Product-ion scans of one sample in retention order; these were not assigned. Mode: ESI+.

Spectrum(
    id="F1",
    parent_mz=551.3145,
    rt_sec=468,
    Mz=[551.3120, 549.3815, 548.3929, 529.7989, 423.2024, 416.3159, 406.3760, 338.1080, 315.2878, 283.2459, 209.1521, 187.1408, 133.0740, 127.0713],
    relInt=[1000, 134, 118, 121, 174, 127, 145, 130, 116, 116, 130, 158, 127, 123]
)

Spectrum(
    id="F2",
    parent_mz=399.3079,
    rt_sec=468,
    Mz=[397.3359, 383.2991, 381.3232, 380.3216, 338.3438, 311.2421, 271.0694, 256.1986, 255.2853, 207.1459, 164.0991, 161.1283, 113.0582, 97.0612],
    relInt=[1000, 667, 736, 681, 833, 556, 584, 528, 653, 681, 848, 792, 556, 514]
)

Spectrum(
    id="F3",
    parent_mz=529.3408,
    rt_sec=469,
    Mz=[526.3752, 382.1938, 381.1941, 326.1213, 325.1354, 295.1094, 270.0736, 269.0615, 252.0566, 251.1248, 251.0553, 227.0939, 195.0590, 177.0491],
    relInt=[175, 334, 315, 255, 1000, 185, 302, 526, 383, 180, 883, 229, 278, 178]
)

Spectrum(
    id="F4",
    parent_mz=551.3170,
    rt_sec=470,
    Mz=[551.3185, 549.3775, 549.3117, 495.2257, 477.2401, 461.2631, 339.2487, 325.1937, 281.1336, 267.1864, 225.1334, 204.1150, 138.1459, 95.0849],
    relInt=[1000, 332, 163, 167, 132, 145, 152, 138, 127, 125, 145, 125, 169, 136]
)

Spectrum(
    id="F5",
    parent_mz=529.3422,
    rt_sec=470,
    Mz=[529.3465, 527.3855, 455.2591, 442.2609, 431.2823, 381.1929, 339.2755, 325.1343, 325.1032, 269.0235, 251.0505, 227.1338, 195.0351, 167.0796],
    relInt=[753, 525, 474, 316, 316, 386, 423, 661, 405, 479, 1000, 293, 395, 330]
)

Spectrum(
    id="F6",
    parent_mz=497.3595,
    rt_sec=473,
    Mz=[497.3608, 495.3532, 495.3239, 423.2882, 395.2903, 382.2961, 382.2637, 381.2684, 295.1082, 277.2196, 259.1713, 121.1060, 110.0579, 100.0774],
    relInt=[1000, 216, 117, 131, 145, 105, 147, 553, 119, 108, 141, 105, 134, 133]
)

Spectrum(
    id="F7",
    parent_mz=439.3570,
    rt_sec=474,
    Mz=[437.3285, 421.3507, 403.3234, 297.2287, 289.2091, 273.2213, 229.1403, 199.1388, 123.1144, 121.0936, 111.1136, 109.1012, 103.0565, 95.0856],
    relInt=[815, 689, 1000, 571, 664, 697, 655, 672, 681, 747, 815, 588, 630, 571]
)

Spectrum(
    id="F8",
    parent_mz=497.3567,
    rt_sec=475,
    Mz=[497.3624, 495.3525, 457.2966, 439.3257, 413.2943, 381.2742, 331.2069, 287.1755, 277.2147, 254.9885, 237.0018, 209.0001, 173.1328, 99.0297],
    relInt=[1000, 464, 94, 163, 119, 311, 151, 107, 115, 113, 132, 100, 94, 107]
)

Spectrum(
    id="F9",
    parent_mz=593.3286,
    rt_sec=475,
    Mz=[591.3978, 590.8671, 590.3701, 575.3897, 403.2762, 389.2924, 355.2648, 325.2003, 265.1480, 234.9981, 199.0647, 189.1217, 113.0682, 101.0546],
    relInt=[1000, 567, 360, 384, 396, 470, 427, 427, 360, 445, 354, 439, 610, 427]
)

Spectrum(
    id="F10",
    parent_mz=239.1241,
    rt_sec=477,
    Mz=[239.1220, 203.1525, 164.1283, 164.0719, 163.0690, 105.0364],
    relInt=[234, 109, 43, 97, 1000, 277]
)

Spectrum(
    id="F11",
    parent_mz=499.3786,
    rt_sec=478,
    Mz=[499.3759, 497.3729, 497.3264, 497.2864, 481.3841, 465.3564, 401.3716, 381.2697, 319.2107, 318.1627, 277.1301, 226.1215, 192.1079, 123.0703],
    relInt=[1000, 115, 58, 30, 43, 26, 40, 26, 27, 27, 31, 26, 37, 28]
)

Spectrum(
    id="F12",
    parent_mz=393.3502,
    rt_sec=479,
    Mz=[373.3178, 331.2660, 296.2376, 285.2598, 255.2073, 246.1561, 241.1883, 240.1739, 201.1631, 195.0928, 189.1673, 185.1302, 151.1465, 109.1035],
    relInt=[922, 755, 667, 667, 1000, 578, 589, 622, 811, 567, 667, 922, 911, 856]
)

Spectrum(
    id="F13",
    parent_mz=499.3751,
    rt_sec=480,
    Mz=[497.3596, 497.2928, 453.3193, 321.2267, 316.2275, 306.1838, 301.2041, 257.0303, 255.0216, 231.1820, 213.0714, 165.0171, 163.1150, 95.0802],
    relInt=[1000, 309, 303, 287, 341, 261, 282, 825, 325, 250, 271, 245, 255, 356]
)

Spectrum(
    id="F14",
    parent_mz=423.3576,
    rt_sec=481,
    Mz=[421.3190, 407.3728, 405.3578, 311.1242, 279.2299, 271.2405, 244.2115, 243.2120, 228.1481, 189.1646, 180.9915, 177.1127, 161.1251, 121.0978],
    relInt=[545, 370, 502, 274, 256, 253, 399, 1000, 306, 370, 929, 253, 249, 256]
)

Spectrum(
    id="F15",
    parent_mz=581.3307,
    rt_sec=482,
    Mz=[581.3271, 579.3488, 508.1714, 383.2734, 350.2517, 283.2619, 263.2295, 243.2079, 238.0099, 235.0610, 230.1954, 177.1063, 175.0748, 125.0863],
    relInt=[1000, 359, 198, 202, 202, 218, 221, 237, 210, 221, 202, 302, 282, 214]
)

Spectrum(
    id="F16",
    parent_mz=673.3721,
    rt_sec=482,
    Mz=[673.3764, 671.3945, 670.9581, 670.4863, 670.4346, 599.2811, 408.2051, 407.1977, 257.1046, 233.1648, 231.1612, 220.1704, 215.1414, 175.1329],
    relInt=[1000, 137, 148, 135, 118, 174, 190, 782, 111, 211, 132, 110, 115, 150]
)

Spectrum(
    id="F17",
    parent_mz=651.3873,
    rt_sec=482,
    Mz=[651.3821, 578.3150, 577.3187, 577.2533, 353.0598, 337.1046, 335.0494, 297.0023, 291.2013, 278.9871, 260.9794, 250.9883, 232.9873, 207.0060],
    relInt=[144, 144, 483, 161, 133, 558, 427, 253, 142, 1000, 139, 294, 357, 293]
)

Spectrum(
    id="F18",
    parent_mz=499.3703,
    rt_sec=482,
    Mz=[497.3634, 440.3061, 439.3264, 381.2793, 353.2613, 311.1917, 247.2018, 209.0128, 195.0635, 180.1404, 179.1168, 161.0860, 132.0882, 123.0414],
    relInt=[1000, 215, 230, 165, 136, 144, 139, 377, 178, 199, 160, 147, 149, 139]
)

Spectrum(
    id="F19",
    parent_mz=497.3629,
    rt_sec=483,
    Mz=[497.3698, 495.3682, 439.3114, 428.3188, 423.2887, 381.2686, 213.1090, 203.1881, 167.1093, 165.0906, 163.1075, 154.1080, 119.0865, 105.0699],
    relInt=[1000, 327, 435, 216, 294, 461, 260, 230, 257, 201, 279, 275, 316, 227]
)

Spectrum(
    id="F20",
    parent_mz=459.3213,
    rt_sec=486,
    Mz=[459.3227, 457.3741, 441.3609, 430.2592, 429.2612, 355.3101, 273.1726, 245.1784, 217.1729, 203.1722, 153.1249, 137.1299, 97.0931, 93.0705],
    relInt=[1000, 108, 59, 46, 50, 54, 48, 48, 46, 72, 44, 51, 47, 61]
)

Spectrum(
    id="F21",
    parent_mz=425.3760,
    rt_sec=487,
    Mz=[423.3400, 409.3358, 407.3705, 343.2937, 221.1775, 209.0707, 189.1659, 187.1479, 180.9869, 180.9771, 175.1449, 121.0970, 111.1180, 109.1010],
    relInt=[763, 487, 513, 1000, 480, 520, 905, 669, 662, 540, 622, 797, 480, 642]
)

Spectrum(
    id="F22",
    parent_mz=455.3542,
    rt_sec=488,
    Mz=[453.2983, 453.1048, 439.3481, 437.3379, 419.3575, 411.3333, 393.3493, 352.3069, 313.1976, 221.1421, 179.1178, 177.1698, 175.1394, 107.0856],
    relInt=[687, 380, 1000, 601, 423, 399, 479, 356, 417, 405, 399, 429, 620, 417]
)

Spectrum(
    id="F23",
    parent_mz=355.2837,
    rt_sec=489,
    Mz=[355.2829, 353.3636, 353.2086, 332.3071, 332.2823, 331.2956, 313.2880, 303.2431, 257.1798, 149.1232, 147.0930, 139.0703, 137.0997, 131.0920],
    relInt=[1000, 202, 135, 223, 145, 344, 227, 117, 262, 294, 262, 110, 170, 216]
)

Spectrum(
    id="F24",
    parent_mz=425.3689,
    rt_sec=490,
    Mz=[423.3400, 407.3737, 405.3558, 283.2389, 269.2394, 245.2241, 241.0696, 237.0483, 205.1975, 202.1666, 173.0941, 113.0767, 93.0681, 84.0432],
    relInt=[887, 685, 589, 375, 548, 476, 405, 405, 1000, 405, 381, 465, 399, 429]
)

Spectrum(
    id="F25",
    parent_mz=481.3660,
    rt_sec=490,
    Mz=[481.3667, 479.3425, 461.3492, 270.0913, 245.2257, 243.2062, 241.0991, 221.1104, 215.1768, 185.0913, 183.1332, 159.1183, 121.0493, 107.0853],
    relInt=[1000, 320, 135, 79, 108, 95, 95, 137, 102, 84, 115, 108, 130, 77]
)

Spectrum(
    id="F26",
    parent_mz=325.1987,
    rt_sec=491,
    Mz=[325.1992, 323.2542, 303.2947, 286.2718, 285.2748, 285.2117, 267.2670, 265.2388, 196.0380, 135.1119, 121.1004, 111.0624, 95.0884, 89.0619],
    relInt=[1000, 64, 50, 65, 385, 57, 281, 61, 57, 58, 49, 64, 74, 98]
)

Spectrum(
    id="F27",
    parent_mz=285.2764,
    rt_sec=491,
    Mz=[285.2741, 265.2474, 243.1402, 215.2018, 201.1848, 192.1683, 191.1826, 145.1259, 111.0793, 97.0988, 95.0850],
    relInt=[1000, 72, 60, 134, 170, 103, 110, 27, 96, 101, 98]
)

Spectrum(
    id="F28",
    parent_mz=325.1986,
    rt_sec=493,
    Mz=[325.1958, 306.2243, 303.3011, 294.7796, 285.2795, 285.2476, 285.2144, 283.2581, 268.2724, 268.2240, 256.2602],
    relInt=[1000, 94, 99, 45, 745, 59, 92, 67, 119, 111, 203]
)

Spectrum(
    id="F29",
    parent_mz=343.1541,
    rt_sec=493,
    Mz=[326.2810, 267.1111, 221.2412, 215.1786, 197.1759, 164.0795, 163.0762, 163.0215, 120.0816, 111.1066, 106.0343, 105.0344, 97.0996],
    relInt=[141, 97, 81, 99, 67, 421, 1000, 79, 131, 22, 137, 115, 123]
)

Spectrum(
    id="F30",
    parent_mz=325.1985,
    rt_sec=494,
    Mz=[325.2021, 323.2880, 303.3029, 286.0592, 285.2546, 265.1531, 205.1985, 173.9978],
    relInt=[1000, 109, 115, 68, 214, 115, 289, 183]
)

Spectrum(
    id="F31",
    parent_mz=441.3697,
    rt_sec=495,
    Mz=[439.3620, 424.3922, 423.3552, 269.2299, 221.1614, 215.1763, 213.1673, 193.1623, 191.1437, 187.1471, 177.1592, 159.1166, 135.1091, 109.1000],
    relInt=[626, 1000, 1000, 878, 586, 593, 634, 691, 943, 740, 602, 943, 707, 895]
)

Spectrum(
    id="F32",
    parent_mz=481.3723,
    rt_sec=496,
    Mz=[479.3394, 478.3388, 464.3983, 463.3650, 439.3919, 291.2286, 237.1046, 199.1320, 189.1595, 177.1684, 169.0960, 153.1308, 131.0726, 97.0931],
    relInt=[726, 1000, 406, 399, 312, 328, 305, 297, 508, 297, 406, 445, 477, 312]
)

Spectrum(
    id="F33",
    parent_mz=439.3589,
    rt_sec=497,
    Mz=[437.3320, 403.3982, 328.2651, 301.2209, 287.1778, 285.1891, 255.1810, 233.1430, 206.0217, 205.1190, 189.1646, 185.1418, 154.0871, 135.1194],
    relInt=[1000, 659, 637, 846, 934, 780, 780, 802, 659, 857, 835, 714, 626, 648]
)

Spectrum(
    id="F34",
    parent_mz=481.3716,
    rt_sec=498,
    Mz=[481.3644, 479.3971, 479.3528, 479.3065, 467.3348, 300.2099, 177.1558, 173.1257, 162.0545, 115.0822, 114.0967, 113.0554, 111.0769, 99.0443],
    relInt=[1000, 203, 445, 246, 184, 219, 375, 234, 195, 262, 270, 277, 258, 262]
)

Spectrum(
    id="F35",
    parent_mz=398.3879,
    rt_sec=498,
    Mz=[398.3825, 396.3708, 396.3402, 257.2186, 215.1710, 203.1869, 203.1608, 189.1669, 176.1520, 175.1477, 161.1405, 147.1027, 135.1188, 113.1385],
    relInt=[669, 556, 477, 695, 900, 490, 470, 450, 417, 1000, 437, 503, 477, 424]
)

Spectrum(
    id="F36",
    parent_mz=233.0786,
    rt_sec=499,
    Mz=[192.9683, 179.1027],
    relInt=[506, 1000]
)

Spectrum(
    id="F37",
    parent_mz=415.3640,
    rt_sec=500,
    Mz=[397.3526, 349.3423, 301.2116, 295.1986, 271.1922, 247.2324, 222.1541, 192.1879, 175.1064, 109.1080, 109.0962, 109.0497, 95.0851, 92.0595],
    relInt=[1000, 296, 352, 309, 296, 302, 321, 296, 309, 364, 321, 352, 395, 469]
)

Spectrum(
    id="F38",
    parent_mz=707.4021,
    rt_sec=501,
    Mz=[707.3970, 465.1489, 367.2605, 365.1390, 333.0348, 291.1988, 251.1865, 233.1750, 189.1191, 176.1354, 175.1339, 159.1411, 157.1276, 117.0917],
    relInt=[1000, 91, 82, 160, 98, 148, 74, 303, 88, 161, 434, 101, 198, 476]
)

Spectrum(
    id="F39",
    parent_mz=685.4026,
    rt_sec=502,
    Mz=[482.2184, 481.2058, 479.2297, 425.1489, 405.3669, 369.0753, 314.0056, 313.0073, 296.0073, 295.0029, 276.9891, 249.0060, 221.0124, 192.0927],
    relInt=[397, 442, 300, 360, 292, 648, 273, 318, 352, 1000, 375, 344, 405, 307]
)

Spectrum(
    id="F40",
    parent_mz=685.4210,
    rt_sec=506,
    Mz=[613.3700, 613.3235, 484.2214, 483.2152, 427.1603, 371.0880, 315.0360, 314.9831, 297.0201, 269.0291, 251.0176, 225.0408, 207.0260, 179.0317],
    relInt=[497, 252, 181, 336, 367, 289, 858, 143, 1000, 249, 390, 355, 262, 227]
)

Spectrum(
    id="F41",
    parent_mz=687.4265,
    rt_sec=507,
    Mz=[613.3459, 557.2964, 483.2229, 427.1625, 371.1045, 315.0359, 298.0231, 297.0231, 251.0199, 249.0017, 225.0363, 223.0190, 179.0358, 177.0113],
    relInt=[389, 178, 324, 445, 294, 740, 148, 1000, 216, 176, 281, 147, 304, 131]
)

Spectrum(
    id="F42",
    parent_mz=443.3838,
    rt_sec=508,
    Mz=[443.3803, 441.3806, 426.3809, 425.3788, 407.3328, 289.2516, 245.2243, 223.1753, 217.1947, 211.1380, 125.0517, 123.1191, 107.0898, 95.0895],
    relInt=[974, 713, 699, 1000, 331, 305, 382, 441, 438, 463, 316, 459, 570, 621]
)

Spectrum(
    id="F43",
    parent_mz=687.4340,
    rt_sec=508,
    Mz=[685.5192, 614.3666, 613.3550, 537.2728, 483.2236, 427.1401, 425.1322, 315.0364, 298.0191, 297.0228, 295.0075, 225.0289, 207.0217, 179.0296],
    relInt=[455, 365, 446, 476, 597, 476, 434, 841, 635, 1000, 558, 472, 755, 468]
)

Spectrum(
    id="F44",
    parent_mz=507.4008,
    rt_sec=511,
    Mz=[505.3085, 395.1969, 339.3039, 336.1716, 305.2194, 287.1782, 267.2701, 227.2061, 227.1088, 224.1319, 223.1308, 181.0926, 139.1127, 119.0861],
    relInt=[193, 217, 176, 210, 156, 166, 156, 163, 163, 278, 1000, 153, 159, 193]
)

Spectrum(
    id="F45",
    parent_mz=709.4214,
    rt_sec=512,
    Mz=[707.5063, 707.4437, 707.3986, 654.3078, 523.2282, 365.1879, 307.2028, 262.2404, 233.2027, 233.0428, 231.1790, 227.1301, 161.1252, 101.0438],
    relInt=[781, 632, 1000, 579, 702, 711, 605, 834, 623, 693, 561, 579, 728, 535]
)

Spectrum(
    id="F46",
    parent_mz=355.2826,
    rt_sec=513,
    Mz=[353.2676, 338.3383, 331.2925, 310.3508, 273.1912],
    relInt=[672, 1000, 914, 604, 897]
)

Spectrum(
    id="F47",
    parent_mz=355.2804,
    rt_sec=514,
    Mz=[355.2845, 353.2962, 353.2320, 339.3196, 295.2465, 240.0625, 213.1375, 181.0789, 165.1322],
    relInt=[1000, 129, 114, 85, 114, 144, 91, 129, 199]
)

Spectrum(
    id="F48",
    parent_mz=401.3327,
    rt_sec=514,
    Mz=[401.3365, 399.3541, 399.2933, 381.3164, 366.3186, 339.3443, 276.2478, 275.2639, 205.1866, 192.1848, 163.1473, 163.0824, 135.1204, 107.0896],
    relInt=[1000, 54, 146, 57, 60, 62, 48, 190, 45, 75, 51, 69, 100, 87]
)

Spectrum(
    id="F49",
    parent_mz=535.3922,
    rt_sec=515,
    Mz=[535.3951, 533.3693, 533.2969, 533.2518, 429.4453, 331.2565, 275.1141, 265.1485, 220.1495, 207.0760, 197.1491, 185.0928, 178.1280, 176.1487],
    relInt=[368, 1000, 52, 123, 70, 72, 61, 54, 50, 62, 51, 64, 64, 66]
)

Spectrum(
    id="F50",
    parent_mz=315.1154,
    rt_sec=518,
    Mz=[313.3345, 295.2300, 295.1581, 269.1488, 235.1188, 180.0740, 150.0620, 149.0626, 105.0325],
    relInt=[156, 136, 108, 100, 89, 43, 93, 1000, 91]
)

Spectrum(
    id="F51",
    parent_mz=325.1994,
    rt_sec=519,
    Mz=[325.1982, 307.2398, 307.2112, 291.1823, 281.1357, 269.1406, 165.1170, 121.1020, 97.0654],
    relInt=[1000, 62, 13, 33, 37, 40, 29, 22, 40]
)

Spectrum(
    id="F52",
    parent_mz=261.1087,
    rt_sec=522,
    Mz=[261.1095, 111.0839],
    relInt=[1000, 159]
)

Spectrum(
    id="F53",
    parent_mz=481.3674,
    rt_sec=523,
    Mz=[479.3938, 461.3771, 366.2859, 339.2617, 327.2407, 315.2366, 283.2715, 272.1999, 265.1850, 207.1431, 196.1398, 179.1025, 123.1173, 95.0851],
    relInt=[1000, 686, 814, 605, 802, 907, 570, 581, 640, 593, 640, 628, 895, 651]
)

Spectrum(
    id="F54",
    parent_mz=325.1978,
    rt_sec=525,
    Mz=[325.1969, 307.2849, 289.1523, 269.1129, 267.1161, 185.1055, 137.9969],
    relInt=[1000, 46, 123, 35, 128, 118, 107]
)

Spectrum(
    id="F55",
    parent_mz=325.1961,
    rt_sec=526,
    Mz=[325.1989, 324.2908, 324.2212],
    relInt=[1000, 69, 169]
)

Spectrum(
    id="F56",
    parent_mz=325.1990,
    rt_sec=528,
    Mz=[325.2004, 323.2199, 323.1753, 309.2073, 267.2579, 241.2038, 228.1792, 213.0501, 200.9715],
    relInt=[1000, 117, 123, 96, 120, 157, 93, 133, 176]
)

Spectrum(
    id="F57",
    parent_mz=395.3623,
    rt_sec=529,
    Mz=[395.3646, 393.3252, 338.1046, 295.1920, 225.1535, 199.1478, 187.1516, 177.1756, 175.1131, 145.1018, 139.0994, 133.0889, 95.0844, 94.0788],
    relInt=[1000, 389, 229, 189, 183, 252, 206, 189, 189, 239, 196, 179, 246, 203]
)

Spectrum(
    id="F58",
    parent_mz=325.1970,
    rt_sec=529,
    Mz=[323.2045, 322.3658, 225.1371, 168.1049, 138.9792, 136.9939],
    relInt=[711, 145, 605, 237, 1000, 250]
)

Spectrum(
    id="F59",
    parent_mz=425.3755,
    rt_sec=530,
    Mz=[325.1485, 312.3546, 245.1779, 237.0483, 231.2134, 203.1702, 191.1909, 191.1749, 180.9922, 177.1596, 133.0890, 109.1052, 105.0681, 83.0623],
    relInt=[244, 282, 323, 402, 267, 229, 237, 271, 1000, 274, 229, 451, 353, 304]
)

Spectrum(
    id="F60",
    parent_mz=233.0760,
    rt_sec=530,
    Mz=[233.4273, 233.0779, 233.0426, 233.0293, 232.6799],
    relInt=[39, 1000, 149, 149, 34]
)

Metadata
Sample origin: Homo sapiens
Acquired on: maXis
Study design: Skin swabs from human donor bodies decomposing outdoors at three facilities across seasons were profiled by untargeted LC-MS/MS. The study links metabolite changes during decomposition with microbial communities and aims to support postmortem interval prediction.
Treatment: decomposition of donor body outdoors
Clinical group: deceased
Extract: 80% methanol
Material: skin swab
Method: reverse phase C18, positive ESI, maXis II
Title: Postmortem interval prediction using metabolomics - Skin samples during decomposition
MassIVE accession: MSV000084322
